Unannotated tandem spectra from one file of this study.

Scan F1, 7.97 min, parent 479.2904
strong (>30%): 165.090 206.118 479.289
medium (5-30%): 110.095 150.066 166.095 191.094 207.122 240.143 272.165
weak (<5%): 105.069 133.065 134.072 208.130 273.171
